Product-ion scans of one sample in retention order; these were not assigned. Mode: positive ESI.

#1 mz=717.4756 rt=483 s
Peak m/z,Rel. Int. (%)
715.4920,41
715.4458,27
714.4876,28
660.4816,38
659.5001,66
659.4535,100
599.4207,15
513.2213,16
505.3543,18
452.2276,20
451.2363,46
409.3329,16
407.1769,15
393.2021,18
381.3460,15
363.1663,14
357.0682,16
349.3019,16
349.2711,17
337.1241,18
333.2216,16
317.1737,15
276.2463,14
257.2070,17
257.0692,16
184.0777,15
172.0961,18
169.0794,18

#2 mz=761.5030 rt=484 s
Peak m/z,Rel. Int. (%)
759.9384,21
759.5891,27
759.5066,51
759.4273,25
742.5444,20
703.5135,100
703.4712,41
568.4152,20
504.2899,21
496.2637,20
495.2623,46
435.3658,23
382.2595,22
365.1483,22
365.1187,26
302.1486,20
294.1763,24
293.2157,23
289.1214,22
261.1523,23
233.0916,23
232.1450,21
225.1553,20
198.8695,25
184.0681,40
175.1032,29
143.1054,37
133.0939,25

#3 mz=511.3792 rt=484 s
Peak m/z,Rel. Int. (%)
511.3864,77
509.3861,31
495.3641,22
453.3691,25
452.3769,27
451.3659,94
391.3390,20
263.2103,33
261.1606,24
253.2003,22
249.1897,23
247.1720,44
241.1945,21
235.1499,20
231.2175,19
217.1975,25
203.1829,100
201.1635,30
199.1481,20
191.1769,66
189.1657,38
187.1513,21
177.1703,25
175.1056,21
161.1350,40
160.1241,24
119.0842,22
109.1029,24

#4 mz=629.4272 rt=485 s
Peak m/z,Rel. Int. (%)
627.4670,21
627.4206,17
626.4611,13
572.4166,33
571.4132,96
423.3374,13
413.3790,12
405.2578,10
397.2024,10
387.2382,10
364.1585,15
363.1626,100
325.2663,10
319.1268,18
313.3037,12
311.2935,16
311.1902,11
309.2583,10
306.1564,11
305.1546,21
255.2345,13
243.1272,17
225.2191,10
166.0967,11
139.0333,11
121.0996,10
99.0845,10
81.0271,10

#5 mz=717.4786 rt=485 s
Peak m/z,Rel. Int. (%)
715.4767,55
661.4875,26
659.4493,100
509.3707,19
487.2912,21
463.3508,20
451.2040,21
445.2574,19
420.3058,19
407.1734,43
393.3518,19
389.1820,21
389.1031,18
325.1620,17
312.2898,19
309.1815,22
295.1328,20
290.1451,19
271.1448,18
261.2659,19
261.1092,32
257.0198,18
249.0985,18
205.0856,19
185.1248,18
165.0480,18
133.1011,28
99.0769,25

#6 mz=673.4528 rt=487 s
Peak m/z,Rel. Int. (%)
673.4490,100
671.4728,5
671.4298,6
616.4782,4
615.4586,5
595.4189,4
559.3725,6
455.3638,4
438.3872,5
425.2387,5
410.3485,5
365.1595,4
354.2787,5
332.3071,6
305.2473,5
296.1978,5
281.2482,5
263.1270,4
251.1329,6
236.2447,5
229.1570,4
167.0939,6
161.1360,4
145.0553,6
132.0968,4
119.0776,5
98.1027,8
95.0877,5

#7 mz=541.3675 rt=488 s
Peak m/z,Rel. Int. (%)
539.4058,23
539.3671,30
538.2896,25
483.3593,52
481.2783,24
467.3537,28
463.4180,64
437.3253,27
340.1045,27
311.2921,31
300.3247,26
287.0252,27
286.2123,31
285.1732,47
283.2817,39
282.2961,45
276.1083,29
275.1041,100
264.2565,28
254.2679,27
236.2565,24
236.2345,35
224.1042,29
223.1610,23
221.0912,22
220.2130,25
211.1439,25
96.0932,44

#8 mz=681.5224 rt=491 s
Peak m/z,Rel. Int. (%)
681.5199,14
679.5033,4
679.4539,4
678.4071,3
663.5276,3
507.2632,3
462.2957,3
407.3509,3
385.2638,3
383.2214,5
356.3221,3
347.2608,5
312.3068,14
311.2972,100
307.2606,3
304.1986,3
295.1438,3
279.1639,3
278.2820,5
269.2225,3
269.1609,3
227.1214,3
177.1169,7
176.1473,4
171.1086,3
137.0602,3
97.1017,4
89.0622,3

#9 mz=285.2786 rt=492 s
Peak m/z,Rel. Int. (%)
285.2823,100
270.1791,4
269.2217,3
268.2755,4
266.2578,4
251.1641,2
247.2339,3
240.2391,6
215.2065,4
187.1696,10
179.1853,4
145.1190,5
141.1596,4
135.1199,7
126.1014,6
113.1409,10
96.0948,5
95.0867,5
89.0558,6
85.1028,9

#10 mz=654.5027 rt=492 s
Peak m/z,Rel. Int. (%)
652.4470,3
651.5705,3
638.5154,5
637.5086,9
635.5231,3
593.4619,4
574.4431,5
573.4468,9
439.3066,2
437.3717,3
437.1872,2
424.3476,2
365.1355,3
338.1257,3
325.2826,2
312.3047,16
311.3007,100
283.0992,3
219.2188,4
197.1203,2
197.0846,2
191.1669,3
181.1252,2
161.1471,2
158.1186,3
143.1028,2
133.0858,4
87.0437,3

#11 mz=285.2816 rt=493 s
Peak m/z,Rel. Int. (%)
285.2831,100
244.1524,8
226.1161,5
209.2010,4
188.1690,8
181.1582,5
153.1219,8
147.1141,7
125.0963,6
117.0962,9
107.0876,6
97.0675,5
83.0502,4

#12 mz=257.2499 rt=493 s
Peak m/z,Rel. Int. (%)
257.2508,100
230.2499,8
229.2165,28
225.8906,2
211.2044,7
193.1258,9
85.1044,9

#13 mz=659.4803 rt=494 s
Peak m/z,Rel. Int. (%)
659.4817,100
657.4703,19
657.4131,13
656.4825,18
641.5400,9
640.3735,12
607.5016,10
603.4553,9
492.3563,10
451.3577,9
385.2392,10
333.2588,9
319.1344,11
317.1692,14
305.2063,10
301.1809,9
281.2426,11
281.2074,10
275.1271,11
253.2091,10
245.1023,10
229.1198,14
225.1481,13
215.1228,9
205.1637,13
177.1610,10
175.1259,10
159.0920,9

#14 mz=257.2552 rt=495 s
Peak m/z,Rel. Int. (%)
257.2533,100
247.8856,9
247.7704,4
247.2027,9
247.0771,10
246.7787,7
240.1595,17
230.2219,13
229.2350,20
229.2055,20
131.1151,12
111.0793,21
103.0765,13

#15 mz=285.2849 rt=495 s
Peak m/z,Rel. Int. (%)
230.0382,59
204.1693,64
196.1474,66
193.0774,80
111.1239,59
103.0573,100
97.0668,84

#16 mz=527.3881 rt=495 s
Peak m/z,Rel. Int. (%)
527.3947,100
525.2790,3
524.3769,4
524.3319,4
524.2548,3
509.4788,4
495.3465,3
492.3472,5
489.3562,3
452.3446,4
451.4262,4
437.2080,3
422.3320,3
385.2471,3
309.2175,3
248.1664,3
232.1664,3
231.2296,3
207.0622,5
195.1438,4
187.1279,3
164.0525,4
157.0926,3
149.0941,3
149.0696,3
143.1057,3
137.1042,4
105.0739,3

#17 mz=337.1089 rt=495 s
Peak m/z,Rel. Int. (%)
335.2224,56
321.2921,25
319.3112,36
303.1759,23
298.3135,100
294.1954,47
293.2889,67
275.2794,49
217.1225,19
177.1659,60
165.1775,50
83.0892,63

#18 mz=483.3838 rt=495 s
Peak m/z,Rel. Int. (%)
483.3790,100
481.3784,24
480.2385,3
466.3052,2
465.4160,2
463.3553,3
451.4007,2
445.2824,2
435.2639,2
377.2351,3
367.2696,2
336.1330,2
334.2816,2
292.2296,2
285.2809,2
267.2629,2
265.2678,2
254.2563,2
239.2431,3
239.1308,3
211.0936,3
209.1315,3
199.1374,3
182.1465,3
177.0941,4
150.1014,3
110.1063,2
99.0454,3

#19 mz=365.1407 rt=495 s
Peak m/z,Rel. Int. (%)
363.3217,44
363.2565,100
363.2106,36
363.1717,96
349.3341,43
348.2999,38
348.2247,61
283.2760,66
243.1000,55
219.1652,41
98.9176,45

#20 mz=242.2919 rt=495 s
Peak m/z,Rel. Int. (%)
231.1510,23
224.1520,87
223.1749,66
195.1569,100
183.1075,54

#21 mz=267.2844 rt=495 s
Peak m/z,Rel. Int. (%)
249.1475,83
233.2280,26
195.1278,73
141.1605,64
125.1367,73
97.1060,74
93.0709,100

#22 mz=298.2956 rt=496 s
Peak m/z,Rel. Int. (%)
279.2419,20
258.2795,14
257.2514,81
257.2182,22
251.1466,10
229.2169,100
183.1390,19
159.0622,19
141.1544,27
99.1133,13
85.0934,32

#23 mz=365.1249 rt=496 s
Peak m/z,Rel. Int. (%)
363.2925,96
363.2180,76
363.1708,56
347.1851,43
328.6701,22
328.1925,46
327.2720,53
309.1057,54
285.8027,54
267.1499,65
265.1057,39
221.1233,40
203.1011,100
190.1677,61
171.1111,99
129.0856,47

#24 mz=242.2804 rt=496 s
Peak m/z,Rel. Int. (%)
85.1002,100

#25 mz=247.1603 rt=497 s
Peak m/z,Rel. Int. (%)
207.1104,12
204.1253,10
189.1308,13
165.1164,29
148.0943,27
124.0871,100

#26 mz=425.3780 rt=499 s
Peak m/z,Rel. Int. (%)
425.3730,100
423.3582,21
423.3232,20
409.3728,23
408.3716,31
407.3661,27
405.3619,22
328.9792,21
285.2496,21
269.2375,26
261.2243,20
259.2425,25
237.1703,26
229.1820,19
218.2048,20
215.1767,28
207.1750,42
205.1889,25
201.1694,24
191.1803,30
179.1863,21
179.1341,21
159.1084,21
151.0656,20
135.1250,22
109.1042,24
107.0852,21
91.0564,18

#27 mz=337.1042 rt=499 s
Peak m/z,Rel. Int. (%)
337.0994,100
335.1805,8
335.1247,8
319.2807,6
298.2738,9
254.2513,9
177.0869,8
143.0981,5
113.0934,11
107.0790,9

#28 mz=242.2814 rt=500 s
Peak m/z,Rel. Int. (%)
242.2841,100
125.0987,8

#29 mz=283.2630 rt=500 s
Peak m/z,Rel. Int. (%)
281.2664,18
280.8062,24
266.2531,35
251.2289,50
242.2791,45
237.2111,39
233.2252,100
227.1743,40
219.2039,64
178.1533,8
171.1396,58
163.1617,49
138.0948,58
137.1496,44
129.0904,32
121.0999,27
97.0579,44
95.0823,37
84.0908,53

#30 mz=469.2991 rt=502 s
Peak m/z,Rel. Int. (%)
469.2924,100
467.3983,10
466.3985,4
453.3346,4
421.3199,4
411.3358,5
364.1906,4
361.3083,6
355.1792,3
327.1818,4
317.2170,3
273.1780,5
267.2102,4
253.2097,3
243.1529,7
236.1673,3
224.0654,4
200.1478,4
193.1198,4
193.0828,3
179.1087,5
174.0862,4
173.1287,3
135.0800,5
128.1519,4
98.0989,6
85.0673,6
81.0746,7

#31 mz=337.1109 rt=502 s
Peak m/z,Rel. Int. (%)
335.2456,40
335.2096,52
321.3636,50
321.3307,53
321.1931,44
320.3141,58
303.3053,50
303.2795,35
261.2521,39
254.2330,51
254.1903,32
233.2285,45
226.2019,35
212.1859,49
207.0862,41
205.2048,50
198.2034,44
191.1796,31
151.1558,49
149.1454,54
139.1165,55
125.1426,79
125.1005,39
109.1066,100
100.0819,36
83.0418,50

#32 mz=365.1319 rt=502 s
Peak m/z,Rel. Int. (%)
365.1280,100
363.3282,7
363.2986,13
363.2162,12
311.1522,14
305.2805,16
255.2403,7
248.2562,5
207.1188,13
183.1033,8
165.1742,9

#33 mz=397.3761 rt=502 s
Peak m/z,Rel. Int. (%)
395.3656,91
382.2850,44
380.3330,46
377.2720,71
338.2949,58
321.2970,64
309.1145,54
296.3327,54
271.2637,54
263.1899,76
261.2255,44
247.2358,51
239.2623,56
235.9937,59
229.2101,58
217.1996,47
203.1699,59
167.1169,59
164.1494,45
163.1569,55
157.1343,68
135.1062,56
123.0709,71
121.0917,100
111.1286,53
107.0769,88
96.0432,63
95.0817,62

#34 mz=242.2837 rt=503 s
Peak m/z,Rel. Int. (%)
242.2847,100

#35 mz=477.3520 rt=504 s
Peak m/z,Rel. Int. (%)
477.3564,100
475.4308,5
475.3921,7
475.3048,7
441.3438,4
436.3831,3
433.2433,4
431.3463,3
379.3523,5
334.3196,3
319.2189,4
299.0575,4
292.0302,6
291.1900,5
286.1237,3
277.1353,3
261.2159,5
209.0793,4
204.0638,4
193.1208,3
192.1127,4
191.1691,3
177.1121,3
163.0684,5
133.0888,3
119.0874,3
109.1033,6
95.0825,4

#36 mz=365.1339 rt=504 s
Peak m/z,Rel. Int. (%)
365.1381,100
363.3308,6
363.2912,5
363.0428,6
349.2012,7
345.2452,5
307.7703,2
269.2373,7
261.2518,5
252.1234,3
233.1119,10
230.7730,3
217.1919,9
211.1052,4
129.0901,7
125.1313,8

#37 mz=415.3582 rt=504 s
Peak m/z,Rel. Int. (%)
415.3628,100
413.3980,11
413.3355,8
413.2761,39
413.2449,20
412.3207,5
410.6803,3
399.3326,8
395.3563,5
381.3424,4
284.2521,8
281.1310,6
259.2418,5
255.2131,10
247.2492,10
219.1367,9
179.1428,14
177.1309,10
173.1333,8
171.0062,6
147.0825,11
125.0589,7
119.0870,7
95.0829,9

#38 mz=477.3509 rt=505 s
Peak m/z,Rel. Int. (%)
477.3567,100
475.3972,7
475.3402,9
474.2891,3
465.8026,4
461.3154,3
459.3729,3
457.3665,2
443.3905,2
440.3390,2
439.3713,3
419.2875,3
385.2959,4
366.1769,5
365.1876,3
349.1865,3
341.8843,1
249.0731,1
247.1642,4
233.2237,1
208.0593,4
205.1205,2
184.1422,3
162.0965,1
113.0928,3
95.0491,8

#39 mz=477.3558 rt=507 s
Peak m/z,Rel. Int. (%)
477.3489,100
475.3297,18
475.2812,7
475.2255,4
474.3184,16
462.4461,6
457.3612,6
457.3196,9
423.3510,6
418.2513,4
363.2096,6
362.1999,5
361.1776,11
306.1345,5
293.1311,8
283.1747,7
262.1840,8
249.0625,15
238.1764,7
235.0984,6
226.1398,7
211.1313,5
204.1141,9
174.0631,7
166.0876,7
139.1008,5
111.0454,8
88.0725,7

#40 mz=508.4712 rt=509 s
Peak m/z,Rel. Int. (%)
508.4773,100
506.4184,20
490.4559,34
395.3141,21
310.2896,22
299.2794,18
298.2714,88
284.2704,19
283.1708,19
280.2575,71
270.2383,45
267.1544,20
263.2392,23
252.2299,32
250.2622,22
244.2288,24
239.1627,18
236.2201,24
228.2311,20
221.2142,30
221.1149,18
211.1307,28
203.1731,25
191.0710,24
181.0797,18
167.1459,37
141.0904,24
101.0485,19

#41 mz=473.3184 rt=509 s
Peak m/z,Rel. Int. (%)
473.3119,51
471.3677,38
471.3337,80
471.2223,26
453.3252,31
436.3101,22
417.2515,42
411.3953,30
362.2003,38
361.2007,100
329.2357,25
307.2704,33
306.1356,24
305.1301,59
255.1140,24
249.1833,22
249.0657,52
191.1753,25
191.0992,22
187.1431,22
179.1067,23
157.0941,47
147.1137,22
145.0986,36
143.0633,27
137.0959,56
129.0934,50
93.0700,25

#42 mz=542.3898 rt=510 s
Peak m/z,Rel. Int. (%)
539.3806,9
488.3274,6
487.3222,12
445.3181,8
429.2876,18
407.3043,8
387.2751,10
371.2345,6
369.2618,13
349.2685,8
347.2735,14
312.2174,7
295.2336,7
291.2137,14
251.1833,6
233.1749,29
231.1893,21
214.1529,19
175.1309,30
174.1559,21
173.1525,100
159.1328,7
151.1132,11
117.0889,40
115.1094,48
111.0814,9
99.0826,6
81.0317,14

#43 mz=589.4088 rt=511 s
Peak m/z,Rel. Int. (%)
589.4095,100
587.4188,9
586.4672,11
573.4163,9
571.4074,7
533.3721,5
429.2847,6
427.3594,5
336.1855,6
333.1667,17
313.2703,7
307.1836,9
299.2678,8
289.1848,7
288.1655,5
284.2974,5
276.1300,6
271.2074,7
264.0934,6
234.0862,7
233.1177,6
215.1793,6
214.1104,6
194.1533,6
181.0830,5
177.1271,6
158.0724,5
85.0995,7

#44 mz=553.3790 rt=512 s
Peak m/z,Rel. Int. (%)
553.3866,78
551.6358,26
551.3886,100
551.2841,23
550.6344,55
535.4903,29
535.4407,31
534.4773,34
381.2864,22
366.2964,21
337.1093,30
315.2876,20
299.2638,26
283.2365,23
279.1952,22
267.1761,25
260.2246,26
244.1543,21
234.1910,19
221.1484,35
201.1597,20
179.1298,28
143.0893,31
137.0616,25
119.0773,24
115.1115,38
109.1046,34
87.0401,19

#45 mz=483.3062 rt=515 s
Peak m/z,Rel. Int. (%)
483.3086,100
481.3818,6
481.3189,5
481.2534,3
480.5432,5
480.4375,2
480.3965,5
468.4420,4
465.4267,5
465.3553,6
451.3092,4
434.2903,3
421.3644,4
394.2350,5
313.1609,4
282.2793,4
281.2433,6
267.2394,6
251.2097,2
227.1288,3
212.2043,5
203.1302,4
193.0803,5
179.1054,3
167.0664,8
163.1081,7
133.0441,5
120.0891,5

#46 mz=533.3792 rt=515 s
Peak m/z,Rel. Int. (%)
533.3774,100
531.4070,5
531.3518,12
530.3610,6
485.3149,6
463.3542,7
377.2011,5
364.1689,6
343.1707,5
325.2678,6
315.1546,5
305.1649,5
298.2687,11
296.2612,5
280.2591,9
264.0360,5
263.8118,6
262.2549,8
245.2304,6
237.2268,5
233.1873,6
227.1626,10
221.1181,5
178.1672,7
175.1296,5
133.1033,7
117.0886,6
104.9991,7

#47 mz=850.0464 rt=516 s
Peak m/z,Rel. Int. (%)
850.0522,47
847.6189,6
847.5555,7
846.6000,8
809.0143,19
808.0064,100
693.9913,4
677.0056,5
675.9728,18
655.9890,5
543.9631,9
533.3820,8
472.9483,5
471.9567,7
381.2261,4
349.2765,5
318.9243,5
299.9232,5
287.2082,4
274.1559,5
247.2009,4
245.9518,5
237.1460,4
227.9305,4
200.1548,4
175.1074,5
107.0887,5
99.0444,6

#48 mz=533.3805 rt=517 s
Peak m/z,Rel. Int. (%)
533.3809,100
531.3954,5
531.3495,7
531.3101,4
530.4504,3
516.4723,3
403.3535,3
358.1993,3
349.1923,3
298.2774,5
297.2756,5
296.2476,7
284.3314,3
283.2261,4
282.2826,5
281.2684,3
280.2700,10
279.1648,3
277.2134,5
268.2747,3
263.2359,3
262.2479,5
248.1313,3
225.1872,3
213.1709,4
183.2070,3
133.0834,3
109.0996,3

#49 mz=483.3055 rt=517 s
Peak m/z,Rel. Int. (%)
483.3112,100
481.4035,5
481.2296,5
466.3853,4
460.4491,6
425.3846,3
425.3472,4
421.3970,4
356.0732,5
331.0845,6
321.2857,4
308.1832,3
305.2480,6
281.2515,6
263.2364,3
251.2039,8
249.2298,9
249.1858,6
229.1461,4
203.1309,14
201.1468,3
168.1461,7
162.1278,4
154.1188,4
153.0939,7
151.1168,6

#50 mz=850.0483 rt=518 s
Peak m/z,Rel. Int. (%)
850.0494,17
847.5938,6
847.5600,5
808.9918,18
808.0020,100
677.0112,4
675.9852,6
655.9651,7
635.9461,3
563.9742,9
543.9437,5
533.3679,6
520.2992,4
443.3057,5
439.3841,3
409.1977,4
319.9311,5
307.2292,4
299.9255,8
281.2247,4
236.9610,4
230.9312,4
223.1302,4
223.0646,4
214.1276,4
203.1291,5
149.9655,4
141.0926,4

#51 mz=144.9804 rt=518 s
Peak m/z,Rel. Int. (%)
144.9794,100
131.9612,13
121.9648,24
103.9512,6

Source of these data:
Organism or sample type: Homo sapiens
Instrument: maXis
Preparation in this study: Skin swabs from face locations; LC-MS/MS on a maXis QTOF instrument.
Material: facial skin swab
Time: day 1, 4 hours after first use
Treatment: Colgate facial cleanser
Dataset: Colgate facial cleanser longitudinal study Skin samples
